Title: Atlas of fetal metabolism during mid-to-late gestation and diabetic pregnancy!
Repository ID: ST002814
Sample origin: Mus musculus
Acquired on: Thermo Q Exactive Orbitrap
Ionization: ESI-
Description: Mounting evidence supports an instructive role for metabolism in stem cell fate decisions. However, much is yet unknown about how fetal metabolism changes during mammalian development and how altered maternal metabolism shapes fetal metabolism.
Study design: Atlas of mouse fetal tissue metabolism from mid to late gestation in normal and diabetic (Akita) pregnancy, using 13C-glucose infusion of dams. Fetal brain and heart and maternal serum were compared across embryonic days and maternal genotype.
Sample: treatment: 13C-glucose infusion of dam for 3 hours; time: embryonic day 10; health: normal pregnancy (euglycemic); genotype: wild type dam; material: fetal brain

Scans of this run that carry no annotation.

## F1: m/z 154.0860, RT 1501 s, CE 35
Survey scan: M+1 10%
MAJOR (above 50% of base peak): m/z 154.0861
MINOR (below 15%): m/z 71.8987; 123.0055; 127.0244

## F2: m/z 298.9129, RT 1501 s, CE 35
MAJOR (above 50% of base peak): m/z 280.9026
MODERATE (15-50%): m/z 214.9133; 232.9239
MINOR (below 15%): m/z 203.2337; 298.9140

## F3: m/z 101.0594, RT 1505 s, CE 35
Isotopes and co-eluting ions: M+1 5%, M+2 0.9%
MAJOR (above 50% of base peak): m/z 57.0333; 59.0125
MODERATE (15-50%): m/z 59.0236; 60.0078; 87.0294
MINOR (below 15%): m/z 56.9944; 65.9766; 71.1032; 86.0437

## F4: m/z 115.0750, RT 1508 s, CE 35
MAJOR (above 50% of base peak): m/z 71.0125
MODERATE (15-50%): m/z 71.0488; 115.0750
MINOR (below 15%): m/z 58.9902; 68.9943

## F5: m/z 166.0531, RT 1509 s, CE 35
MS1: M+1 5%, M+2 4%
MAJOR (above 50% of base peak): m/z 166.0531
MODERATE (15-50%): m/z 79.9559
MINOR (below 15%): m/z 68.9943; 80.9637; 122.9661

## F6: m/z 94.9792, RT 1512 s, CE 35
MAJOR (above 50% of base peak): m/z 76.9686; 94.9792

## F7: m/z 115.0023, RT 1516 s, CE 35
MAJOR (above 50% of base peak): m/z 71.0125
MINOR (below 15%): m/z 68.9945; 71.0489; 115.0024

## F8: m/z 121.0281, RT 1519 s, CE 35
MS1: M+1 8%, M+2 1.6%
MAJOR (above 50% of base peak): m/z 121.0282
MODERATE (15-50%): m/z 93.0331; 94.9918
MINOR (below 15%): m/z 79.9559

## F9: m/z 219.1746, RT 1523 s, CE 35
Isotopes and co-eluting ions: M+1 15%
MAJOR (above 50% of base peak): m/z 219.1746
MINOR (below 15%): m/z 219.0760; 219.0970; 219.1159; 219.1390; 219.2628

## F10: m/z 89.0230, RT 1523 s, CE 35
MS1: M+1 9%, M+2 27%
MAJOR (above 50% of base peak): m/z 89.0230
MINOR (below 15%): m/z 71.0126; 73.0101; 83.9716

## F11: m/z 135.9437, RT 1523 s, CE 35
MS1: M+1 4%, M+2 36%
MAJOR (above 50% of base peak): m/z 109.9406; 135.9437

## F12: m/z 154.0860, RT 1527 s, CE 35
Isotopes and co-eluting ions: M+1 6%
MAJOR (above 50% of base peak): m/z 154.0861
MINOR (below 15%): m/z 85.0028; 91.0858; 127.0242

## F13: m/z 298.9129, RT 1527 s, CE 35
MAJOR (above 50% of base peak): m/z 280.9027
MODERATE (15-50%): m/z 214.9138
MINOR (below 15%): m/z 232.9239; 298.9136

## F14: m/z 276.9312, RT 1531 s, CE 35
MAJOR (above 50% of base peak): m/z 276.9313
MODERATE (15-50%): m/z 258.9202
MINOR (below 15%): m/z 89.9249

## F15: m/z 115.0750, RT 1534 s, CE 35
MAJOR (above 50% of base peak): m/z 71.0124
MODERATE (15-50%): m/z 115.0752
MINOR (below 15%): m/z 68.9943; 71.0488; 105.0177

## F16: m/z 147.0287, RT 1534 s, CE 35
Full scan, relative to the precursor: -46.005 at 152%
MAJOR (above 50% of base peak): m/z 54.4112; 59.0126; 72.1167; 95.2030; 136.8066; 140.0629; 142.8692

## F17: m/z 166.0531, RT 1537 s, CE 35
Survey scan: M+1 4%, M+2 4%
MAJOR (above 50% of base peak): m/z 166.0531
MODERATE (15-50%): m/z 79.9559
MINOR (below 15%): m/z 68.9944; 80.9638; 122.9662

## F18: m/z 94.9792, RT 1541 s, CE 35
MAJOR (above 50% of base peak): m/z 76.9686; 94.9792

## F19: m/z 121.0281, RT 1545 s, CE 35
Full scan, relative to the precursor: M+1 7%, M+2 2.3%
MAJOR (above 50% of base peak): m/z 121.0280
MODERATE (15-50%): m/z 93.0333; 94.9918
MINOR (below 15%): m/z 77.9268

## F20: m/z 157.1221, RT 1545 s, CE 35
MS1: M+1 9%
MAJOR (above 50% of base peak): m/z 157.1223
MINOR (below 15%): m/z 52.0819; 90.9699; 95.0485; 113.0594; 113.0956

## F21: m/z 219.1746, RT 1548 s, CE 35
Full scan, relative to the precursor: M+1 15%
MAJOR (above 50% of base peak): m/z 219.1747
MINOR (below 15%): m/z 219.0760; 219.0974; 219.1156; 219.2099; 219.2590

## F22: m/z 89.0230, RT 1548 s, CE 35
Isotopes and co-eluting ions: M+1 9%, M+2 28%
MAJOR (above 50% of base peak): m/z 89.0230
MINOR (below 15%): m/z 59.0126; 71.0122; 73.0102

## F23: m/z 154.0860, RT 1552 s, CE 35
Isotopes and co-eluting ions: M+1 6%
MAJOR (above 50% of base peak): m/z 154.0862
MINOR (below 15%): m/z 51.7940; 62.4411; 65.0541; 69.2252; 127.0248

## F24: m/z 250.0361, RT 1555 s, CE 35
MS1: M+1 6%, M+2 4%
MAJOR (above 50% of base peak): m/z 166.0531
MINOR (below 15%): m/z 79.9559

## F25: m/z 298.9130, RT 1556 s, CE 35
MAJOR (above 50% of base peak): m/z 280.9024
MODERATE (15-50%): m/z 214.9138; 232.9242; 298.9135
MINOR (below 15%): m/z 103.9821; 166.0524

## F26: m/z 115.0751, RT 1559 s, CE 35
MAJOR (above 50% of base peak): m/z 71.0124
MODERATE (15-50%): m/z 68.9943; 71.0488; 115.0751
MINOR (below 15%): m/z 58.0124; 67.0369; 97.0281

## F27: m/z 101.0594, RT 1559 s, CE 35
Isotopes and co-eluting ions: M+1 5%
MAJOR (above 50% of base peak): m/z 57.0332; 59.0124
MODERATE (15-50%): m/z 59.0237; 60.0076

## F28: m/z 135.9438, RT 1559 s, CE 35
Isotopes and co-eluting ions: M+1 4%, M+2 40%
MAJOR (above 50% of base peak): m/z 109.9407; 135.9437
MINOR (below 15%): m/z 78.9575; 80.9637; 94.9792; 109.9106

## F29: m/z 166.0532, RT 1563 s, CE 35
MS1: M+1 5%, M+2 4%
MAJOR (above 50% of base peak): m/z 166.0531
MODERATE (15-50%): m/z 79.9559
MINOR (below 15%): m/z 68.9943; 80.9638; 122.9660; 140.9765

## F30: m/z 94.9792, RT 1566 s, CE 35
MAJOR (above 50% of base peak): m/z 76.9686; 94.9792
